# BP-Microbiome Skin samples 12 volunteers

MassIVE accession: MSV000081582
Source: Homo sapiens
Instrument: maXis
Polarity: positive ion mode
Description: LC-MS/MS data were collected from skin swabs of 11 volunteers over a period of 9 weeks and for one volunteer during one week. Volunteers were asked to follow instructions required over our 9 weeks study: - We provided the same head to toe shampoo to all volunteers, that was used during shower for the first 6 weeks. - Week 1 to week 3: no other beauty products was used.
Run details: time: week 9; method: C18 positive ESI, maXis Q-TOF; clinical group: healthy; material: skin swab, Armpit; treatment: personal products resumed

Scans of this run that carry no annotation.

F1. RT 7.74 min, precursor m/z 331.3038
|mass|relative abundance|
|---:|---:|
|149.061|100|
|113.084|65|
|97.104|60|
|297.270|58|
|313.282|53|
|135.009|50|
|147.079|44|
|245.234|37|
|290.177|36|
|310.903|28|

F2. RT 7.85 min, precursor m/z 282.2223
|mass|relative abundance|
|---:|---:|
|282.221|100|
|184.892|49|
|95.089|45|
|183.072|43|
|82.992|40|
|277.915|33|
|219.027|32|
|240.266|31|
|238.068|29|
|144.110|19|

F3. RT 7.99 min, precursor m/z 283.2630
|mass|relative abundance|
|---:|---:|
|85.102|100|
|209.189|99|
|265.250|92|
|171.137|83|
|247.239|75|
|265.280|75|
|139.107|71|
|95.089|64|
|139.133|60|
|141.154|60|

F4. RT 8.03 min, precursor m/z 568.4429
|mass|relative abundance|
|---:|---:|
|568.443|100|
|156.182|35|
|133.082|34|
|527.981|34|
|215.126|33|
|492.744|32|
|551.709|31|
|139.147|31|
|193.087|31|
|89.062|29|

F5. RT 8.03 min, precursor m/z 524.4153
|mass|relative abundance|
|---:|---:|
|524.421|100|
|507.413|51|
|508.435|51|
|381.327|49|
|89.059|48|
|182.905|47|
|119.094|45|
|315.303|45|
|489.757|45|
|233.200|44|

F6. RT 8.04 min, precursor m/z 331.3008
|mass|relative abundance|
|---:|---:|
|149.059|100|
|331.298|48|
|147.088|32|
|249.181|30|
|213.090|30|
|251.175|28|
|123.112|24|
|117.072|23|
|153.097|22|
|317.318|20|

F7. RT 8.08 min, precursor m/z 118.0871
|mass|relative abundance|
|---:|---:|
|118.088|100|
|75.297|45|
|93.094|4|

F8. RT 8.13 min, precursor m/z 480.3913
|mass|relative abundance|
|---:|---:|
|480.392|100|
|183.206|51|
|284.908|50|
|276.869|49|
|260.921|47|
|89.059|46|
|464.409|45|
|192.113|44|
|295.203|44|
|330.776|44|

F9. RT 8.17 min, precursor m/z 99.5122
|mass|relative abundance|
|---:|---:|
|99.513|100|
|87.512|75|

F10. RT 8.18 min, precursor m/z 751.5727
|mass|relative abundance|
|---:|---:|
|215.167|100|
|330.238|97|
|315.201|95|
|173.151|91|
|117.091|89|
|334.903|89|
|363.293|88|
|115.112|85|
|269.718|82|
|298.725|82|

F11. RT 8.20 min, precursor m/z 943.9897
|mass|relative abundance|
|---:|---:|
|943.993|100|
|705.296|42|
|348.198|41|
|176.137|39|
|252.872|38|
|216.923|37|
|429.168|36|
|523.208|35|
|600.812|34|
|327.181|34|

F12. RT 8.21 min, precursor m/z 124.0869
|mass|relative abundance|
|---:|---:|
|124.086|100|
|87.453|56|

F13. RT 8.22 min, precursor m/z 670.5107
|mass|relative abundance|
|---:|---:|
|670.508|100|
|613.444|26|
|655.398|25|
|117.091|24|
|133.080|24|
|217.181|23|
|343.308|23|
|368.003|23|
|635.806|22|
|461.114|22|

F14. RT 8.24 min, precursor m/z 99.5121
|mass|relative abundance|
|---:|---:|
|88.006|100|
|99.515|89|

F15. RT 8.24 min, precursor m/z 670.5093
|mass|relative abundance|
|---:|---:|
|670.507|100|
|654.386|55|
|273.183|51|
|133.087|47|
|205.108|46|
|244.170|43|
|299.320|41|
|201.110|39|
|444.851|39|
|488.166|37|

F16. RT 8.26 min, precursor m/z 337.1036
|mass|relative abundance|
|---:|---:|
|337.103|100|
|212.203|48|
|319.287|45|
|184.109|41|
|125.132|40|
|335.213|21|
|240.229|12|

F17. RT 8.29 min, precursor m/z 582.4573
|mass|relative abundance|
|---:|---:|
|582.457|100|
|178.121|32|
|177.115|32|
|241.914|31|
|337.112|31|
|151.082|31|
|412.756|29|
|280.260|28|
|546.348|28|
|133.090|28|

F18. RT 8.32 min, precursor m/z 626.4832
|mass|relative abundance|
|---:|---:|
|117.094|100|
|187.128|69|
|186.889|52|
|606.963|49|
|133.083|47|
|226.881|45|
|161.112|44|
|225.082|42|
|545.396|42|
|458.807|42|

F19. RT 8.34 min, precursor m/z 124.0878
|mass|relative abundance|
|---:|---:|
|124.089|100|
|94.855|22|
|98.518|14|
|82.762|3|

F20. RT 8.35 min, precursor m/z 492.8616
|mass|relative abundance|
|---:|---:|
|173.154|100|
|133.087|70|
|174.160|60|
|249.213|56|
|348.292|46|
|116.115|43|
|245.851|42|
|484.856|42|
|115.110|41|
|267.139|41|

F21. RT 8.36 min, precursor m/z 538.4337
|mass|relative abundance|
|---:|---:|
|538.426|100|
|493.419|65|
|95.051|45|
|92.066|43|
|282.270|42|
|142.150|39|
|84.928|37|
|177.131|35|
|536.367|33|
|161.084|32|

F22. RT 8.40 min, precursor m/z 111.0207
|mass|relative abundance|
|---:|---:|
|111.022|100|
|97.008|64|
|109.018|58|
|109.145|36|
|106.011|36|
|87.001|32|
|101.015|31|
|108.925|27|
|100.013|25|
|108.865|18|

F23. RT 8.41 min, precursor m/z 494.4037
|mass|relative abundance|
|---:|---:|
|449.388|100|
|90.064|44|
|307.035|43|
|494.408|39|
|133.087|37|
|443.820|36|
|239.150|35|
|424.879|34|
|132.991|32|
|134.089|29|

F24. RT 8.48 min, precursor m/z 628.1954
|mass|relative abundance|
|---:|---:|
|371.101|100|
|447.954|62|
|355.071|61|
|626.505|59|
|282.821|52|
|361.019|52|
|329.228|51|
|185.980|48|
|239.090|47|
|580.818|47|

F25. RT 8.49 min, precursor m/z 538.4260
|mass|relative abundance|
|---:|---:|
|264.274|100|
|171.074|54|
|521.449|51|
|233.082|49|
|538.431|49|
|142.098|41|
|528.002|39|
|493.428|37|
|282.287|35|
|217.961|34|

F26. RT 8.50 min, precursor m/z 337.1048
|mass|relative abundance|
|---:|---:|
|337.106|100|
|135.006|47|
|107.092|44|
|215.885|41|
|167.135|32|
|212.200|30|
|133.089|29|
|283.005|27|
|95.001|24|
|335.187|21|

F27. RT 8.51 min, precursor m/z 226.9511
|mass|relative abundance|
|---:|---:|
|158.963|100|
|90.979|67|
|167.060|21|

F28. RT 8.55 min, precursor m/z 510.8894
|mass|relative abundance|
|---:|---:|
|173.151|100|
|231.200|60|
|215.152|45|
|115.112|39|
|462.857|34|
|214.156|32|
|228.904|32|
|273.196|32|
|235.135|27|
|291.221|26|

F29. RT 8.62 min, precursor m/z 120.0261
|mass|relative abundance|
|---:|---:|
|109.022|100|
|111.022|99|

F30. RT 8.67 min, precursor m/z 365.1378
|mass|relative abundance|
|---:|---:|
|365.134|100|
|252.880|55|
|80.947|53|
|184.887|52|
|363.213|47|
|180.093|44|
|158.969|42|
|348.317|38|
|337.839|36|
|349.208|36|

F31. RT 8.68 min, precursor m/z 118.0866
|mass|relative abundance|
|---:|---:|
|118.086|100|
|99.513|54|
|111.075|40|
|99.422|4|

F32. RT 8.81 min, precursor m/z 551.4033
|mass|relative abundance|
|---:|---:|
|115.111|100|
|539.502|63|
|173.156|46|
|292.226|44|
|232.200|38|
|174.162|37|
|185.130|37|
|359.752|37|
|101.102|36|
|175.139|36|

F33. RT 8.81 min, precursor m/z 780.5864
|mass|relative abundance|
|---:|---:|
|231.195|100|
|175.137|98|
|780.591|74|
|208.011|68|
|270.728|68|
|284.261|65|
|330.234|62|
|115.110|59|
|327.229|57|
|220.944|56|

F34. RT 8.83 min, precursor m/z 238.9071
|mass|relative abundance|
|---:|---:|
|90.977|100|
|173.946|32|
|80.945|27|

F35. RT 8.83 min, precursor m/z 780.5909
|mass|relative abundance|
|---:|---:|
|780.597|100|
|450.727|72|
|270.221|57|
|300.810|57|
|310.223|55|
|311.285|55|
|369.224|52|
|309.296|51|
|115.079|49|
|486.700|47|

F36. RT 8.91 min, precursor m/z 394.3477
|mass|relative abundance|
|---:|---:|
|394.347|100|
|381.397|29|
|226.957|27|
|336.262|23|
|329.891|22|
|172.115|19|
|322.249|19|
|349.324|19|
|355.249|19|
|323.268|18|

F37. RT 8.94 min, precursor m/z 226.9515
|mass|relative abundance|
|---:|---:|
|90.977|100|
|158.965|89|
|154.179|46|
|107.966|38|
|109.105|35|
|161.971|28|
|210.155|28|
|116.973|27|
|184.986|26|
|101.062|22|

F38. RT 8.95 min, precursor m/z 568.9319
|mass|relative abundance|
|---:|---:|
|115.113|100|
|117.091|76|
|175.128|57|
|116.109|51|
|214.158|51|
|87.046|51|
|400.017|51|
|280.265|50|
|206.917|49|
|191.166|47|

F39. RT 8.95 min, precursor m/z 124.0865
|mass|relative abundance|
|---:|---:|
|124.087|100|
|123.097|14|
|124.036|8|

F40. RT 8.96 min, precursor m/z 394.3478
|mass|relative abundance|
|---:|---:|
|394.344|100|
|135.009|22|
|323.270|21|
|107.964|21|
|382.259|20|
|150.038|19|
|226.956|18|
|374.295|17|
|376.340|17|
|322.260|17|

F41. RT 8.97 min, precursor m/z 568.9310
|mass|relative abundance|
|---:|---:|
|115.112|100|
|115.076|62|
|226.950|55|
|117.093|52|
|214.153|48|
|90.976|43|
|298.749|42|
|284.811|41|
|240.969|39|
|272.195|38|

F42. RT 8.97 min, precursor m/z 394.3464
|mass|relative abundance|
|---:|---:|
|394.347|100|
|134.992|43|
|282.210|39|
|379.311|39|
|151.101|36|
|239.964|36|
|158.962|35|
|323.270|34|
|335.817|34|
|226.958|32|

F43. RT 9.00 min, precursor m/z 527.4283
|mass|relative abundance|
|---:|---:|
|527.427|100|
|267.096|29|
|327.775|28|
|352.811|27|
|306.884|27|
|332.862|27|
|413.261|27|
|510.414|27|
|90.979|26|
|524.655|26|

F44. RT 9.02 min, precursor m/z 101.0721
|mass|relative abundance|
|---:|---:|
|101.070|100|
|83.044|11|

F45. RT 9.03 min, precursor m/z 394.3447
|mass|relative abundance|
|---:|---:|
|394.345|100|
|322.256|24|
|320.133|21|
|377.333|20|
|226.951|19|
|323.256|19|
|352.940|18|
|335.173|18|
|350.220|17|
|133.085|17|

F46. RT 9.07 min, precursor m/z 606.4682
|mass|relative abundance|
|---:|---:|
|115.113|100|
|256.241|77|
|329.256|71|
|604.551|63|
|395.802|61|
|272.701|61|
|598.472|57|
|327.747|54|
|378.874|52|
|469.325|52|

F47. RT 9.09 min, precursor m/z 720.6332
|mass|relative abundance|
|---:|---:|
|297.274|100|
|283.260|98|
|269.251|87|
|720.636|87|
|269.717|86|
|255.236|83|
|303.884|68|
|422.723|63|
|284.816|63|
|95.084|62|

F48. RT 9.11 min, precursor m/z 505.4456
|mass|relative abundance|
|---:|---:|
|255.266|100|
|313.307|85|
|197.222|72|
|139.147|70|
|117.090|63|
|118.096|54|
|125.128|53|
|127.150|51|
|175.139|51|
|97.103|47|

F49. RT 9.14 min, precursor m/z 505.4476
|mass|relative abundance|
|---:|---:|
|505.448|100|
|125.133|77|
|99.116|66|
|184.888|62|
|255.267|54|
|197.225|43|
|399.803|42|
|369.790|41|
|113.134|38|
|198.229|36|

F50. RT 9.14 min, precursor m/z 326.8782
|mass|relative abundance|
|---:|---:|
|158.964|100|
|212.986|38|
|264.866|34|
|261.889|32|
|203.061|30|
|90.975|28|
|162.914|28|
|279.898|28|
|183.102|26|
|271.914|22|

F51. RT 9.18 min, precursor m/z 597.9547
|mass|relative abundance|
|---:|---:|
|117.089|100|
|115.110|47|
|289.233|40|
|540.413|39|
|328.766|36|
|407.038|35|
|231.192|34|
|232.206|34|
|459.783|33|
|116.116|33|

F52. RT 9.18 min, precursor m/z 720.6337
|mass|relative abundance|
|---:|---:|
|255.230|100|
|269.249|92|
|283.266|82|
|173.155|66|
|155.096|58|
|184.886|56|
|280.906|55|
|387.756|54|
|247.165|52|
|314.203|50|

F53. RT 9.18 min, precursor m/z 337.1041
|mass|relative abundance|
|---:|---:|
|337.102|100|
|188.903|35|
|101.062|34|
|325.254|23|
|310.900|22|
|268.961|20|
|165.922|19|
|184.900|17|
|170.968|13|
|252.917|13|

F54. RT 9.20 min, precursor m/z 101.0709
|mass|relative abundance|
|---:|---:|
|101.070|100|
|101.006|17|

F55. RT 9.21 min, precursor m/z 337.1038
|mass|relative abundance|
|---:|---:|
|337.103|100|
|151.098|33|
|90.977|28|
|319.248|26|
|270.970|25|
|89.061|20|
|235.044|20|
|135.138|18|
|107.965|6|
|95.000|3|

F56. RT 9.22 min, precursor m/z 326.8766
|mass|relative abundance|
|---:|---:|
|90.976|100|
|158.963|76|
|190.906|50|
|243.882|48|
|263.893|42|
|311.223|40|
|279.908|38|
|115.963|37|
|160.913|37|
|127.939|34|

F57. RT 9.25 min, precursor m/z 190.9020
|mass|relative abundance|
|---:|---:|
|178.908|100|
|138.912|72|
|133.930|66|
|171.944|60|
|179.089|24|
|105.053|10|

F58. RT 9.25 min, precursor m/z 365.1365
|mass|relative abundance|
|---:|---:|
|226.954|100|
|365.133|49|
|184.885|44|
|296.907|37|
|227.955|33|
|252.105|31|
|90.977|30|
|251.156|29|
|320.293|27|
|301.808|26|

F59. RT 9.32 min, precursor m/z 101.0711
|mass|relative abundance|
|---:|---:|
|101.071|100|
|100.089|25|
|100.348|19|

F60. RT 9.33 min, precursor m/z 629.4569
|mass|relative abundance|
|---:|---:|
|115.112|100|
|233.172|100|
|627.882|96|
|117.098|84|
|626.471|84|
|158.962|78|
|173.152|77|
|90.977|72|
|226.951|68|
|214.157|65|

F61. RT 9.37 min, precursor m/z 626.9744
|mass|relative abundance|
|---:|---:|
|173.153|100|
|185.138|94|
|115.115|83|
|420.800|77|
|117.092|64|
|214.159|60|
|159.140|58|
|215.173|58|
|137.103|56|
|216.922|56|

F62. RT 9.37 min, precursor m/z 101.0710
|mass|relative abundance|
|---:|---:|
|101.071|100|

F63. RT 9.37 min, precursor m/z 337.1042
|mass|relative abundance|
|---:|---:|
|337.107|100|
|319.280|71|
|184.889|37|
|299.038|36|
|210.045|33|
|133.089|29|
|151.092|29|
|241.139|27|
|300.118|27|
|243.745|17|

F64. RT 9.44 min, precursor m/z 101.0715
|mass|relative abundance|
|---:|---:|
|101.073|100|
|86.942|57|
|87.773|44|

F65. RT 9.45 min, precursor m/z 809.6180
|mass|relative abundance|
|---:|---:|
|115.116|100|
|175.171|73|
|88.956|72|
|284.815|71|
|270.215|67|
|809.627|65|
|803.567|62|
|805.619|62|
|175.135|60|
|243.181|59|

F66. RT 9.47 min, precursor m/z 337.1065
|mass|relative abundance|
|---:|---:|
|337.104|100|
|167.919|35|
|335.227|34|
|134.999|31|
|293.212|29|
|152.908|28|
|200.859|26|
|151.099|25|
|335.184|23|
|320.905|21|

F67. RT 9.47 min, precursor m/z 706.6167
|mass|relative abundance|
|---:|---:|
|283.263|100|
|706.626|91|
|255.232|73|
|227.205|70|
|164.955|61|
|306.909|60|
|85.098|48|
|330.245|45|
|284.272|45|
|329.238|43|

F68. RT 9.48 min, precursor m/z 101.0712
|mass|relative abundance|
|---:|---:|
|101.070|100|
|101.004|52|
|100.509|41|
|101.552|22|

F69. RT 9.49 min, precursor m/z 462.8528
|mass|relative abundance|
|---:|---:|
|226.951|100|
|158.964|62|
|178.098|28|
|127.153|24|
|205.912|24|
|161.130|23|
|352.806|21|
|459.331|20|
|346.786|19|
|202.902|19|

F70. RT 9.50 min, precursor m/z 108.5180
|mass|relative abundance|
|---:|---:|
|108.521|100|
|100.507|86|

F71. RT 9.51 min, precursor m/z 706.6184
|mass|relative abundance|
|---:|---:|
|283.261|100|
|706.614|58|
|184.886|57|
|255.227|36|
|625.199|32|
|496.729|28|
|283.076|28|
|567.932|28|
|432.846|27|
|164.925|26|

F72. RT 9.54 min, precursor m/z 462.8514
|mass|relative abundance|
|---:|---:|
|226.951|100|
|158.961|89|
|90.977|83|
|252.876|55|
|218.898|46|
|210.896|43|
|402.338|42|
|243.943|40|
|347.298|38|
|414.175|38|

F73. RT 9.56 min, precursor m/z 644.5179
|mass|relative abundance|
|---:|---:|
|644.513|100|
|226.953|13|
|641.553|10|
|196.979|9|
|306.901|9|
|352.888|8|
|641.500|8|
|542.586|8|
|346.806|8|
|624.548|8|

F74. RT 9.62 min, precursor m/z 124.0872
|mass|relative abundance|
|---:|---:|
|124.087|100|
|113.093|6|

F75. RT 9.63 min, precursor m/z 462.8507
|mass|relative abundance|
|---:|---:|
|226.951|100|
|158.964|67|
|85.108|41|
|326.000|38|
|415.742|36|
|340.119|35|
|92.984|34|
|90.975|33|
|184.892|33|
|200.953|33|

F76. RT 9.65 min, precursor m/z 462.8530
|mass|relative abundance|
|---:|---:|
|158.966|100|
|90.978|60|
|226.953|45|
|447.395|39|
|447.261|35|
|327.873|35|
|443.205|34|
|262.023|32|
|299.881|31|
|85.102|29|

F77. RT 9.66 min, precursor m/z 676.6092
|mass|relative abundance|
|---:|---:|
|283.262|100|
|255.232|54|
|291.234|52|
|117.096|46|
|231.195|40|
|462.703|38|
|472.902|38|
|284.811|36|
|200.955|35|
|216.929|34|

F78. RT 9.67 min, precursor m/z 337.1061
|mass|relative abundance|
|---:|---:|
|337.105|100|
|335.272|47|
|190.906|41|
|145.152|37|
|319.287|30|
|156.140|27|
|262.967|22|
|299.172|5|

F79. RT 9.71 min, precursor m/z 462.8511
|mass|relative abundance|
|---:|---:|
|226.952|100|
|90.977|58|
|284.817|46|
|117.089|41|
|347.791|41|
|158.968|39|
|238.242|39|
|82.992|36|
|190.925|35|
|184.219|34|

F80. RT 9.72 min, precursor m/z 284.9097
|mass|relative abundance|
|---:|---:|
|261.895|100|
|216.927|93|
|263.882|90|
|90.977|85|
|233.893|85|
|235.896|85|
|167.112|79|
|218.930|79|
|210.893|77|
|269.170|72|

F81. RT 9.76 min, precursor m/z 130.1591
|mass|relative abundance|
|---:|---:|
|130.161|100|
|111.020|34|
|116.971|12|
|100.053|5|

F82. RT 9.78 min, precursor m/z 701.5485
|mass|relative abundance|
|---:|---:|
|701.557|100|
|698.487|60|
|699.496|53|
|226.950|47|
|430.910|40|
|184.887|29|
|115.112|24|
|699.005|22|
|89.059|21|
|203.171|21|

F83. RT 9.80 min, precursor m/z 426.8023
|mass|relative abundance|
|---:|---:|
|258.894|100|
|90.975|90|
|238.181|61|
|150.950|58|
|417.276|58|
|310.831|56|
|107.967|54|
|108.985|53|
|184.890|51|
|101.060|50|

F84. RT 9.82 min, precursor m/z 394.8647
|mass|relative abundance|
|---:|---:|
|226.952|100|
|158.960|50|
|90.976|38|
|268.851|34|
|208.929|32|
|278.977|28|
|368.205|25|
|335.159|23|
|88.976|23|
|264.853|23|

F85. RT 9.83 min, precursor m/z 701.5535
|mass|relative abundance|
|---:|---:|
|701.554|100|
|698.987|25|
|699.490|14|
|698.489|12|
|118.096|10|
|698.609|7|
|699.987|6|
|502.385|6|
|176.138|5|
|533.531|5|

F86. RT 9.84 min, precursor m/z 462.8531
|mass|relative abundance|
|---:|---:|
|226.951|100|
|158.965|40|
|433.818|29|
|223.998|23|
|227.001|23|
|297.202|19|
|461.272|19|
|330.105|18|
|183.212|18|
|242.843|18|

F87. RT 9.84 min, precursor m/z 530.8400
|mass|relative abundance|
|---:|---:|
|226.955|100|
|158.964|78|
|227.954|45|
|90.976|33|
|226.990|31|
|133.087|30|
|282.885|27|
|200.953|26|
|294.944|26|
|310.833|26|

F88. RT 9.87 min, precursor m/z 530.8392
|mass|relative abundance|
|---:|---:|
|226.951|100|
|158.966|39|
|284.815|30|
|386.786|25|
|80.947|22|
|312.785|22|
|530.843|21|
|309.856|20|
|184.893|18|
|278.901|18|

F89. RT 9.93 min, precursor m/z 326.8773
|mass|relative abundance|
|---:|---:|
|90.975|100|
|158.964|24|
|168.835|18|
|252.828|18|
|184.889|17|
|310.307|17|
|283.317|16|
|176.972|15|

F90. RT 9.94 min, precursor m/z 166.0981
|mass|relative abundance|
|---:|---:|
|123.088|100|
|148.099|83|
|124.090|81|
|107.049|28|

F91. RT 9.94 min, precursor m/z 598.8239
|mass|relative abundance|
|---:|---:|
|226.952|100|
|362.926|30|
|595.295|29|
|221.128|26|
|90.976|24|
|347.176|23|
|488.804|23|
|177.115|20|
|272.195|20|
|227.946|20|

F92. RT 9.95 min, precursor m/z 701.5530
|mass|relative abundance|
|---:|---:|
|701.555|100|
|698.486|29|
|226.956|18|
|699.486|15|
|698.989|12|
|158.965|8|
|337.108|8|
|568.818|8|
|306.902|7|
|594.655|7|

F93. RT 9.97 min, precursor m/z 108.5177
|mass|relative abundance|
|---:|---:|
|96.011|100|
|107.016|92|
|87.003|59|
|98.013|59|
|105.017|41|
|89.948|32|
|90.948|27|
|99.981|26|
|98.933|17|
|97.974|11|

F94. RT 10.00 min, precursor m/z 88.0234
|mass|relative abundance|
|---:|---:|
|85.521|100|
|88.023|73|
|81.468|64|
